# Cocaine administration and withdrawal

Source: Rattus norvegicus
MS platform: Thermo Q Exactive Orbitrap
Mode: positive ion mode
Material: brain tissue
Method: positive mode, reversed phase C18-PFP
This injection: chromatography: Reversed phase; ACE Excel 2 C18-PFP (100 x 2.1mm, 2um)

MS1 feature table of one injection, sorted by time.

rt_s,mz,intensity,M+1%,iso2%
352,777.6,3.2e4,-,-
352,776.6,3.1e4,-,-
352,465.2,3.1e4,-,-
352,803.7,3.1e4,-,-
352,878.2,3.1e4,-,-
352,970.0,3.1e4,-,-
353,387.4,9.2e4,-,-
353,750.5,6.6e4,-,-
353,96.4,5.4e4,-,-
354,242.4,3.0e4,-,-
354,274.7,3.4e4,-,-
355,96.8,1.2e5,-,-
355,282.6,5.6e4,-,-
355,166.2,3.5e4,-,-
356,450.3,1.2e5,-,-
356,882.5,7.2e4,-,-
357,881.7,3.3e4,-,-
357,788.0,3.3e4,-,-
357,495.9,1.3e5,-,-
357,619.0,9.6e4,-,-
357,612.2,9.6e4,-,-
357,409.1,8.4e4,-,-
357,510.3,7.9e4,-,-
357,742.4,7.0e4,53,-
357,459.3,6.4e4,-,-
357,634.4,4.5e4,-,-
357,994.7,4.1e4,-,-
357,905.7,3.6e4,-,-
357,485.2,3.4e4,-,-
358,496.2,1.1e5,37,-
358,453.3,8.4e4,-,-
358,818.0,7.8e4,-,-
358,828.4,7.1e4,71,-
358,408.7,6.0e4,-,-
358,484.1,5.2e4,-,-
358,888.8,5.1e4,66,-
358,891.2,5.0e4,90,-
358,903.6,4.5e4,-,-
358,886.8,4.4e4,-,-
358,887.8,4.4e4,-,-
358,790.9,4.3e4,-,-
358,439.1,4.2e4,-,-
358,680.9,4.2e4,-,-
358,878.3,4.2e4,-,-
358,799.1,4.0e4,-,-
358,682.1,3.7e4,-,-
358,635.1,3.6e4,-,-
358,758.6,3.4e4,57,-
358,864.7,3.3e4,-,-
358,752.5,3.1e4,75,-
358,688.3,1.4e5,69,-
358,495.3,1.3e5,-,-
358,687.2,1.1e5,-,-
358,427.2,1.0e5,-,-
358,821.3,8.5e4,-,-
358,800.9,7.0e4,-,-
358,799.8,7.0e4,-,-
358,611.4,6.1e4,-,-
358,795.9,5.0e4,-,-
358,439.8,4.7e4,-,-
358,833.3,4.1e4,62,-
358,782.4,3.8e4,-,-
358,881.2,3.7e4,-,-
358,998.7,3.6e4,48,-
358,534.1,3.3e4,-,-
358,710.9,3.2e4,-,-
358,967.1,3.2e4,83,-
358,927.4,3.2e4,-,-
358,750.3,3.1e4,64,-
358,505.3,1.4e5,45,-
358,507.3,1.2e5,54,26
358,409.6,1.0e5,-,-
358,690.3,8.1e4,63,-
358,428.4,8.0e4,-,-
358,694.2,7.8e4,-,-
358,440.2,7.7e4,32,-
358,692.3,7.0e4,-,-
358,693.3,5.7e4,-,-
358,680.3,5.0e4,-,-
358,895.5,4.3e4,-,-
358,851.3,4.2e4,-,-
358,511.1,4.0e4,-,-
358,573.4,3.9e4,-,-
358,429.4,3.8e4,-,-
358,535.7,3.7e4,-,-
358,671.5,3.5e4,-,-
358,762.6,3.2e4,-,-
358,576.7,3.1e4,-,-
359,691.8,6.1e4,-,-
359,438.5,3.7e4,-,-
359,468.0,3.2e4,-,-
359,502.5,3.8e4,-,-
359,528.5,3.2e4,-,-
359,467.0,3.0e4,-,-
359,540.5,3.0e4,-,-
360,288.7,1.1e5,-,-
360,356.7,6.2e4,-,-
360,203.1,5.8e4,-,-
360,384.9,5.5e4,34,-
360,271.0,5.5e4,-,-
